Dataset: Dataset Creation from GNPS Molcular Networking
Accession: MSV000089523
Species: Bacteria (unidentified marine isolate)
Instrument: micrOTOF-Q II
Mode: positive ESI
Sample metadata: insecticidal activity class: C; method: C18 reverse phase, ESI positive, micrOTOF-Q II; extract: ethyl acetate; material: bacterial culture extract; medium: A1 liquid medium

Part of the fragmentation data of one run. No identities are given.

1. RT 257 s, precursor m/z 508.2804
**++++ > 50 %** 508.2826
**++ 5–20 %** 337.1950, 107.0666, 338.1886, 158.0639, 110.0670, 285.1384, 287.1480, 320.1784, 232.1980

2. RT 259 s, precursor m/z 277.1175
**++++ > 50 %** 107.0505, 277.1208
**+++ 20–50 %** 136.0728, 91.0417
**++ 5–20 %** 132.0414, 275.0694, 121.0655, 275.1373, 124.0667, 104.0511

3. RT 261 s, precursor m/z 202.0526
**++++ > 50 %** 123.0767
**+++ 20–50 %** 130.0623
**++ 5–20 %** 115.0530, 117.0561, 124.0777, 160.0713
**+ ≤ 5 %** 143.0725, 116.0570, 142.0640, 131.0627

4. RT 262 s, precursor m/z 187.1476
**++++ > 50 %** 128.1062, 112.0365
**+++ 20–50 %** 104.0487, 131.0561, 145.1342, 117.0553
**++ 5–20 %** 115.0456, 129.0536, 144.0547, 130.0489

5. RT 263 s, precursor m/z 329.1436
**++++ > 50 %** 329.1481
**+ ≤ 5 %** 313.1742, 300.0571, 124.0669, 97.0854, 311.1396, 327.1826, 265.0362, 266.0952, 294.0808

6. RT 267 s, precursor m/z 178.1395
**++++ > 50 %** 130.0602, 120.0543, 104.0497, 103.0505
**+++ 20–50 %** 100.0720, 108.0687, 96.0375, 93.0472, 135.0959, 121.0797

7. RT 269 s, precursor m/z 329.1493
**++++ > 50 %** 329.1487
**++ 5–20 %** 96.0737
**+ ≤ 5 %** 108.0761, 327.1490, 124.0687, 117.0525, 293.1316, 313.1719, 111.0615, 301.1562

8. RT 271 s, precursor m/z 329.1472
**++++ > 50 %** 329.1478
**+ ≤ 5 %** 132.0396, 124.0730, 96.0737, 327.1374, 311.1400, 136.0739, 108.0743, 119.0666, 122.0552

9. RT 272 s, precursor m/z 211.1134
**++++ > 50 %** 115.0535
**+++ 20–50 %** 98.0517, 113.0733, 137.0675, 135.0637, 116.0558, 108.0722
**++ 5–20 %** 131.0562, 94.0475, 95.0501

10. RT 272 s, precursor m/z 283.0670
**++++ > 50 %** 130.0678, 110.0718, 283.0709
**+++ 20–50 %** 123.0802, 158.0582, 103.0476, 109.0712, 159.0684, 257.1291, 131.0643

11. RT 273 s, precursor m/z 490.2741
**++++ > 50 %** 490.2804
**++ 5–20 %** 277.1141, 488.3604, 447.1241, 96.0382, 305.1257, 392.3952, 100.0698, 126.0829, 255.0915

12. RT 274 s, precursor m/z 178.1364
**++++ > 50 %** 130.0654, 103.0503, 133.0632, 135.0919, 104.0574, 109.0707, 136.0475, 105.0451
**+++ 20–50 %** 131.0654, 121.0760

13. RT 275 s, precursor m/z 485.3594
**++++ > 50 %** 485.3588
**+++ 20–50 %** 102.0865, 285.1291
**++ 5–20 %** 284.1278, 277.1133, 302.2004, 301.0761, 483.2326, 288.1031
**+ ≤ 5 %** 128.0466

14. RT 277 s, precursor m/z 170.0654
**++++ > 50 %** 97.0137, 126.0522, 106.0672, 108.0477, 97.9953, 139.0462, 94.0612
**+++ 20–50 %** 138.0463, 152.0781, 111.0565

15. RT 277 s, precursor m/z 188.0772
**++++ > 50 %** 170.0635, 139.0438, 97.0066, 107.0711, 138.0356, 106.0642, 140.0498, 99.0223
**+++ 20–50 %** 152.0499
**++ 5–20 %** 130.0649

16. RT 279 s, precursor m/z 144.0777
**++++ > 50 %** 144.0803
**+++ 20–50 %** 115.0529, 103.0426, 117.0587
**++ 5–20 %** 113.0304, 89.0311, 91.0491, 112.0189, 102.0447, 106.0656

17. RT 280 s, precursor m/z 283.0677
**++++ > 50 %** 123.0769, 283.0713, 130.0629
**+++ 20–50 %** 122.0676
**++ 5–20 %** 265.0515, 158.0586, 110.0700, 266.0678, 124.0825, 108.0487

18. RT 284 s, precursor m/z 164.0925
**++++ > 50 %** 105.0692, 106.0692
**+++ 20–50 %** 136.1002
**++ 5–20 %** 103.0503, 94.0498, 120.0625, 149.0689, 135.0854, 121.0532, 109.0508

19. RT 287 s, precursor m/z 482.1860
**++++ > 50 %** 412.1417
**+++ 20–50 %** 347.1372, 410.1272, 394.1214, 435.1374, 269.1046
**++ 5–20 %** 413.1432, 274.1273, 464.1265, 266.0351

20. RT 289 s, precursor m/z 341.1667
**++++ > 50 %** 341.1638
**+++ 20–50 %** 323.1581
**++ 5–20 %** 317.0959, 339.1373, 324.1725, 279.1298, 153.0041
**+ ≤ 5 %** 266.7342, 325.1638, 326.1488

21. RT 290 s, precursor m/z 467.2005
**++++ > 50 %** 467.2067
**++ 5–20 %** 296.1299, 275.1017, 147.0565, 154.0887, 364.0926, 449.1749, 108.0393, 93.0580, 329.1166

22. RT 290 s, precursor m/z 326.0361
**++++ > 50 %** 326.0371, 324.1350, 308.0249
**++ 5–20 %** 109.0740, 306.1626, 295.0257, 103.0548, 130.0626, 292.0905, 178.0664

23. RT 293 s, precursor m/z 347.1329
**++++ > 50 %** 130.0643, 345.1883, 302.1255, 330.1528, 295.0552, 290.1144, 136.0603, 271.1567
**+++ 20–50 %** 155.0502, 101.0288

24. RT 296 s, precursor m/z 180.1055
**++++ > 50 %** 106.0629, 121.0687, 109.0681, 122.0780
**+++ 20–50 %** 135.0868, 94.0645, 130.0591, 164.1030, 128.0574, 132.0773

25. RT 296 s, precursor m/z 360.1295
**++++ > 50 %** 299.1084, 360.1340, 130.0627
**+++ 20–50 %** 343.1168, 132.0821, 141.9423, 358.1409, 344.1575, 105.0333, 299.2265

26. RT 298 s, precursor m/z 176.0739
**++++ > 50 %** 130.0629, 103.0498
**+++ 20–50 %** 131.0684
**++ 5–20 %** 108.0782, 104.0478, 105.0610, 102.0434, 118.0713, 107.0622, 128.0543

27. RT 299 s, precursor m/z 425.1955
**++++ > 50 %** 425.1980, 293.1422
**+++ 20–50 %** 112.0240, 94.0316, 395.1522, 290.1492, 142.0700, 265.0918, 95.0656, 281.9641

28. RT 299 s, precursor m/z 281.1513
**++++ > 50 %** 281.1503
**+++ 20–50 %** 130.0618
**++ 5–20 %** 158.0572, 147.0903, 120.0469, 117.0502, 123.0714, 279.1443, 137.0585, 95.0473

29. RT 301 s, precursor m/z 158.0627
**++++ > 50 %** 130.0627
**+++ 20–50 %** 115.0145, 114.0472, 143.0102, 117.0495, 129.0590
**++ 5–20 %** 155.8373

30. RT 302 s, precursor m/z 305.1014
**++++ > 50 %** 277.1079
**+++ 20–50 %** 285.1856, 122.0712
**++ 5–20 %** 132.0416, 123.0749, 124.0826, 110.0499, 278.1063, 279.1281, 286.1697

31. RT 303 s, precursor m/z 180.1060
**++++ > 50 %** 121.0699, 122.0588, 94.0651
**+++ 20–50 %** 107.0605, 109.0749, 102.0922, 119.0591, 118.0519, 134.0826, 91.0495

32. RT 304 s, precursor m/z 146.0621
**++++ > 50 %** 117.0535
**+++ 20–50 %** 127.0706, 118.0633, 90.0382, 105.0402, 112.0206, 128.0474, 104.0859, 115.0153, 101.0343

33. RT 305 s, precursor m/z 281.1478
**++++ > 50 %** 281.1490
**++ 5–20 %** 147.0896, 130.0626
**+ ≤ 5 %** 108.0439, 132.0609, 131.0560, 279.1032, 264.1254, 123.0733, 120.0731

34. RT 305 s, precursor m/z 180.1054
**++++ > 50 %** 94.0609, 121.0783, 106.0629
**+++ 20–50 %** 93.0512, 131.0585, 122.0710, 110.0525, 133.0759, 108.0425, 105.0547

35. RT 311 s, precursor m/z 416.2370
**++++ > 50 %** 416.2367
**++ 5–20 %** 110.0603, 154.0863
**+ ≤ 5 %** 399.1484, 398.2206, 111.0680, 124.0710, 271.1534, 292.1640, 400.2203

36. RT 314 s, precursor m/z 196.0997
**++++ > 50 %** 122.0595, 137.0559
**+++ 20–50 %** 91.0513, 95.0343, 123.0611, 119.0464
**++ 5–20 %** 108.0858, 92.0534, 121.0618, 134.0536

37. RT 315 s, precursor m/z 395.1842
**++++ > 50 %** 263.1368
**+++ 20–50 %** 147.0907
**++ 5–20 %** 264.1360, 265.1193, 393.1786
**+ ≤ 5 %** 127.0533, 123.0636, 264.0187, 316.1301, 101.0196

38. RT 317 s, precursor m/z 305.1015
**++++ > 50 %** 305.1054, 277.1114
**++ 5–20 %** 123.0752, 279.1136, 122.0652
**+ ≤ 5 %** 135.0511, 278.1071, 107.0473, 124.0780, 286.1284

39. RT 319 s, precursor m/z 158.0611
**++++ > 50 %** 130.0659, 102.0426, 103.0450
**+++ 20–50 %** 143.0772, 133.0532, 114.1146, 118.1012, 139.0759, 94.0715
**++ 5–20 %** 129.0432

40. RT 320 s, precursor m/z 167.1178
**++++ > 50 %** 121.0735, 106.0642, 133.0704, 137.0999, 123.0870, 136.0893, 94.0593
**+++ 20–50 %** 115.0473, 124.1015, 151.0212

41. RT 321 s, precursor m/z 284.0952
**++++ > 50 %** 130.0630
**+++ 20–50 %** 158.0569
**++ 5–20 %** 103.0506, 159.0667, 266.0761, 131.0661
**+ ≤ 5 %** 115.0533, 282.1238, 129.0533, 123.0752

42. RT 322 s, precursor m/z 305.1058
**++++ > 50 %** 305.1046
**+++ 20–50 %** 277.1082
**++ 5–20 %** 123.0775, 278.1125, 122.0698
**+ ≤ 5 %** 279.1087, 287.0909, 124.0855, 110.0648, 260.0866

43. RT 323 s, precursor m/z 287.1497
**++++ > 50 %** 287.1463
**++ 5–20 %** 130.0657, 271.1081, 103.0476, 139.0949, 269.1310
**+ ≤ 5 %** 115.0488, 122.0667, 131.0691, 123.0819

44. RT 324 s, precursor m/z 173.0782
**++++ > 50 %** 102.0431, 129.0553
**+++ 20–50 %** 103.0463, 95.0542, 91.0472, 130.0596
**++ 5–20 %** 133.0638, 128.0525, 112.0177, 113.0322

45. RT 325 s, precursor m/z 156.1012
**++++ > 50 %** 130.0653, 139.0699, 136.0924, 102.0499
**+++ 20–50 %** 111.0983, 93.0651, 97.0227, 109.0492, 95.0798, 98.0014

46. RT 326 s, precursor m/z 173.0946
**++++ > 50 %** 102.0437, 129.0533
**+++ 20–50 %** 95.0565, 130.0620, 133.0542, 112.0213
**++ 5–20 %** 155.0529, 113.0221, 128.0532, 119.0425

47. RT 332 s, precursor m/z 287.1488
**++++ > 50 %** 287.1492
**+++ 20–50 %** 269.1374
**++ 5–20 %** 270.1366, 285.1285, 123.0755, 110.0694, 124.0799
**+ ≤ 5 %** 122.0635, 104.0463, 124.0252

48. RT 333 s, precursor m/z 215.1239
**++++ > 50 %** 119.0458, 107.0474, 103.0507, 120.0445, 121.0592
**+++ 20–50 %** 106.0658, 116.0464, 133.0471, 104.0423, 91.0490

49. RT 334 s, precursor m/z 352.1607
**++++ > 50 %** 350.1666, 136.0568, 271.0306, 133.0946, 315.1109, 110.0515, 130.0623, 137.0513, 204.1180, 260.0566

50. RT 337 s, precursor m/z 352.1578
**++++ > 50 %** 136.0647, 352.1587
**+++ 20–50 %** 137.0591, 291.1438, 350.1687, 279.1217, 333.1343, 147.0908, 288.1159, 336.1950

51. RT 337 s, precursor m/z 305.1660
**++++ > 50 %** 285.1208, 123.0746
**+++ 20–50 %** 303.1359, 286.1195
**++ 5–20 %** 287.1206, 109.0692, 130.0672, 288.0843, 107.0488, 288.1529

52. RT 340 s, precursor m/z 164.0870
**++++ > 50 %** 105.0699, 123.0962
**+++ 20–50 %** 91.0472, 120.0548, 121.0460, 101.0552, 162.0608, 122.0577, 95.0499, 108.0841

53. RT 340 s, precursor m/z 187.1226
**++++ > 50 %** 144.0652, 115.0502, 117.0560, 91.0490, 92.0401
**+++ 20–50 %** 109.0700, 172.1113, 102.0443, 104.0527, 128.0528

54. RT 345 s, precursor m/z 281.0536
**++++ > 50 %** 147.0905
**+++ 20–50 %** 132.0668
**++ 5–20 %** 148.0932, 120.0778, 131.0609
**+ ≤ 5 %** 164.0936, 145.0759, 121.0528, 122.0633, 133.0701

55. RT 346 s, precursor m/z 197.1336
**++++ > 50 %** 100.0705
**+++ 20–50 %** 124.1088, 97.0390, 103.0507
**++ 5–20 %** 141.1355, 197.1298, 125.1128, 169.1313, 154.0738, 114.0870

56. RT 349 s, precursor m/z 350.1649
**++++ > 50 %** 348.1779, 147.0914, 350.1680, 130.0634, 286.1107
**+++ 20–50 %** 333.1252, 275.0883, 292.0764, 156.0939, 126.0718

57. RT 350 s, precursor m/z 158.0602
**++++ > 50 %** 130.0638, 102.0370
**+++ 20–50 %** 116.0272, 92.0534, 99.0800, 104.0528, 117.0503, 109.0724, 105.0497, 112.0342

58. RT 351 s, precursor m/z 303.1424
**++++ > 50 %** 285.1209, 303.1391
**+++ 20–50 %** 130.0639
**++ 5–20 %** 286.1218, 284.1112, 115.0512, 131.0628, 288.1159
**+ ≤ 5 %** 147.0924, 148.0985

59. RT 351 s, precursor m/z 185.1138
**++++ > 50 %** 117.0568, 143.0609, 115.0575
**+++ 20–50 %** 104.0573, 129.0450, 126.0467, 103.0717, 114.0222
**++ 5–20 %** 93.0482, 109.0259

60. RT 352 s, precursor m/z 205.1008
**++++ > 50 %** 103.0516, 120.0770
**+++ 20–50 %** 104.0451, 91.0480
**++ 5–20 %** 114.0368, 145.0704, 115.0523, 117.0564, 159.0871, 105.0565

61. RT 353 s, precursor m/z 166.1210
**++++ > 50 %** 121.0707
**+++ 20–50 %** 134.0729, 133.0749, 105.0719, 92.0366, 103.0518, 122.0705
**++ 5–20 %** 135.0986, 111.0607, 109.0555

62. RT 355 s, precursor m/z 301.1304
**++++ > 50 %** 130.0635, 284.1085
**+++ 20–50 %** 285.1145, 103.0495
**++ 5–20 %** 131.0611, 281.1436, 122.0667, 147.0828, 164.0927, 254.0701

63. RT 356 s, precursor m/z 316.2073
**++++ > 50 %** 102.0871
**+++ 20–50 %** 314.1672, 115.0357, 116.0462, 123.0770
**++ 5–20 %** 298.1326, 107.0583, 285.0928, 121.0578, 185.0753

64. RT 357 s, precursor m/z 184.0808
**++++ > 50 %** 100.0337, 103.0554
**+++ 20–50 %** 115.0492, 104.0479, 153.0524, 95.0668
**++ 5–20 %** 166.0877, 138.0611, 144.0639, 96.0720

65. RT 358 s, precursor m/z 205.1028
**++++ > 50 %** 120.0776, 103.0524
**+++ 20–50 %** 145.0765, 117.0543, 91.0478, 132.0708
**++ 5–20 %** 105.0640, 159.0912, 160.1051, 121.0790

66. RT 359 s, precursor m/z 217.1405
**++++ > 50 %** 97.0695, 121.0627, 103.0511
**++ 5–20 %** 98.0736, 104.0501, 109.0256, 128.0565, 112.1105, 115.0626, 91.0493

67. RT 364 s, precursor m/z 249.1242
**++++ > 50 %** 91.0498, 103.0498
**+++ 20–50 %** 120.0752
**++ 5–20 %** 92.0517, 128.0440, 114.0414, 118.0618, 93.0549, 97.0777, 115.0477

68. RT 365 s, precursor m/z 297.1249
**++++ > 50 %** 297.1217
**++ 5–20 %** 281.1554, 266.1352, 103.0494, 123.0641, 279.1363, 124.0700, 277.1206, 295.1117, 104.0433

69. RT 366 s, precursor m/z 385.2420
**++++ > 50 %** 385.2407
**++ 5–20 %** 100.0331, 267.1364, 367.2486
**+ ≤ 5 %** 268.1342, 285.1479, 308.0596, 368.2306, 157.0731, 158.9215

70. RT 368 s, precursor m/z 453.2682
**++++ > 50 %** 274.1189, 114.0538, 276.1308, 130.0980, 112.0563, 392.1571, 436.1021, 96.0481, 268.1636, 323.1697

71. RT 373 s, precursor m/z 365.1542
**++++ > 50 %** 365.1556
**++ 5–20 %** 147.0908, 363.1662, 121.0651
**+ ≤ 5 %** 115.0128, 108.0733, 132.0721, 347.1677, 294.0692, 325.0534

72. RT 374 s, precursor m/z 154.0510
**++++ > 50 %** 112.0400, 94.0294
**+++ 20–50 %** 135.0946, 102.0572

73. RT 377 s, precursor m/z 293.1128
**++++ > 50 %** 103.0524, 110.0644
**+++ 20–50 %** 128.0690, 115.0561, 114.0691, 96.0980, 261.1140, 127.0155, 131.0674, 122.0658

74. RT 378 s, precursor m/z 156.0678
**++++ > 50 %** 102.0409
**+++ 20–50 %** 103.0378, 128.0422, 95.2472

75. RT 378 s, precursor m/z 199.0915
**++++ > 50 %** 127.0518, 155.0618, 128.0484, 154.0647
**+++ 20–50 %** 181.0765, 103.0542, 126.0443, 129.0449, 130.0570, 146.0566

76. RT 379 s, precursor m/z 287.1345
**++++ > 50 %** 269.1292
**+++ 20–50 %** 287.1349
**++ 5–20 %** 103.0461, 285.0789, 270.1434, 251.1105, 144.0823, 94.0676, 271.0716, 102.0438

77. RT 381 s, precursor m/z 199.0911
**++++ > 50 %** 128.0491, 127.0526, 155.0615, 154.0638
**+++ 20–50 %** 181.0757, 129.0457, 126.0464, 153.0554, 146.0582
**++ 5–20 %** 103.0510

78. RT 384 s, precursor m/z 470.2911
**++++ > 50 %** 130.0636
**++ 5–20 %** 227.1355, 124.1073, 153.1388, 96.0388, 131.0631, 199.1442, 114.0669, 112.0907, 113.0615

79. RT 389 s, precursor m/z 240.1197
**++++ > 50 %** 154.0638
**+++ 20–50 %** 155.0607, 181.0748, 127.0506
**++ 5–20 %** 115.0525, 128.0570, 146.0585, 153.0597, 129.0535, 126.0461

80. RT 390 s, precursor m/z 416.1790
**++++ > 50 %** 279.1344
**+++ 20–50 %** 284.1310, 147.0891, 96.0445
**++ 5–20 %** 414.1343, 416.1777, 121.0657, 99.0211, 129.0382, 104.0459

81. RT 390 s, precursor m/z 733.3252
**++++ > 50 %** 507.1855, 506.1785
**+++ 20–50 %** 508.1928, 524.1854
**++ 5–20 %** 281.0640, 322.0759, 538.1675, 341.0696, 525.1962, 504.1677

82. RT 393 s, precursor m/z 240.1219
**++++ > 50 %** 154.0641
**+++ 20–50 %** 155.0638, 181.0766, 127.0537, 128.0501
**++ 5–20 %** 153.0555, 145.0624, 146.0584, 115.0514, 182.0757

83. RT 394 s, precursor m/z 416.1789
**++++ > 50 %** 147.0890, 279.1367
**+++ 20–50 %** 416.1747, 284.1274
**++ 5–20 %** 280.1242, 96.0405, 414.2193, 119.0575, 400.1646, 303.2440

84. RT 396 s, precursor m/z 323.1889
**++++ > 50 %** 323.1905
**++ 5–20 %** 123.0789, 321.1277, 130.0644
**+ ≤ 5 %** 158.0591, 306.1297, 289.0922, 147.0935, 117.0744, 160.0934

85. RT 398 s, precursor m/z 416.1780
**++++ > 50 %** 279.1332, 147.0904
**+++ 20–50 %** 96.0398, 284.1368
**++ 5–20 %** 285.1298, 148.0942, 280.1339, 138.0595
**+ ≤ 5 %** 282.0887, 414.1638

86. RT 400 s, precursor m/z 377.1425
**++++ > 50 %** 377.1437
**++ 5–20 %** 375.1591, 345.1189, 283.1027, 359.1365, 147.0923, 291.1268, 346.1331, 146.0549
**+ ≤ 5 %** 305.1201

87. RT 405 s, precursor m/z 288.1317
**++++ > 50 %** 130.0623
**++ 5–20 %** 117.0549, 271.0968, 270.1011, 133.0736, 115.0601, 269.1309, 103.0611, 132.0703, 131.0582

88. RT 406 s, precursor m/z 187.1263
**++++ > 50 %** 118.0564, 109.0721, 115.0506
**+++ 20–50 %** 116.1094, 93.0674, 85.0393, 107.0513, 126.0356, 86.0849, 133.0887

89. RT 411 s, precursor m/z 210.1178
**++++ > 50 %** 151.0753, 119.0466
**+++ 20–50 %** 91.0497
**++ 5–20 %** 107.0476, 152.0780, 95.0445, 136.0507, 108.0566, 120.0505, 92.0521

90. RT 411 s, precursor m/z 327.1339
**++++ > 50 %** 327.1381
**++ 5–20 %** 325.1435
**+ ≤ 5 %** 312.0946, 91.0490, 311.1095, 308.1190, 111.0692, 266.1472, 135.1110, 93.0661

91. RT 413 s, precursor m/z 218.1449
**++++ > 50 %** 150.0770, 108.0411
**+++ 20–50 %** 123.0669, 96.0508
**++ 5–20 %** 133.0492, 103.0500, 109.0517, 106.0413, 107.0415, 151.0771

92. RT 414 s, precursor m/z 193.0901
**++++ > 50 %** 121.0680, 119.0533, 135.0921, 103.0533, 132.0701
**+++ 20–50 %** 105.0665, 109.0702, 108.0630, 133.0673, 118.0543

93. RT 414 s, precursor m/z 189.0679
**++++ > 50 %** 116.0443, 89.0337
**+++ 20–50 %** 172.0445, 144.0648
**++ 5–20 %** 106.0695, 91.0488, 104.0429, 118.0578, 103.0566, 173.0796

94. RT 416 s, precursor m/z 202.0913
**++++ > 50 %** 115.0532
**+++ 20–50 %** 117.0550, 130.0626, 143.0719, 116.0605
**++ 5–20 %** 142.0641, 160.0755, 118.0591, 104.0469, 105.0624

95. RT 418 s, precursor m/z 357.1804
**++++ > 50 %** 355.2778, 122.0554, 271.1442, 340.2713, 132.0803, 313.1157, 299.1178, 290.1079
**+++ 20–50 %** 164.0839, 94.0533

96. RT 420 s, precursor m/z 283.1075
**++++ > 50 %** 267.1105
**++ 5–20 %** 249.1000, 265.1265, 281.1238, 96.0365, 264.0980, 150.0522, 182.0813, 120.0706, 218.0899

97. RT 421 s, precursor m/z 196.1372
**++++ > 50 %** 122.0577, 94.0606
**++ 5–20 %** 93.0543, 123.0622, 106.0617, 103.0512, 178.1205, 95.0632
**+ ≤ 5 %** 140.0695, 108.0428

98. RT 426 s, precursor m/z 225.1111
**++++ > 50 %** 91.0498
**+++ 20–50 %** 180.0758
**++ 5–20 %** 206.0811, 207.0829, 102.0432, 115.0522, 120.0454, 89.0378, 163.0954, 108.0496

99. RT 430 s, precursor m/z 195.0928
**++++ > 50 %** 115.0543
**+++ 20–50 %** 117.0411
**++ 5–20 %** 116.0560, 102.0426, 94.0642, 122.0633, 140.0507, 118.0492, 128.0475, 141.0574

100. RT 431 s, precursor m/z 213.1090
**++++ > 50 %** 115.0528
**+++ 20–50 %** 140.0483
**++ 5–20 %** 116.0547, 195.0951, 167.0674, 141.0555
**+ ≤ 5 %** 142.0632, 113.0370, 168.0714, 196.0962
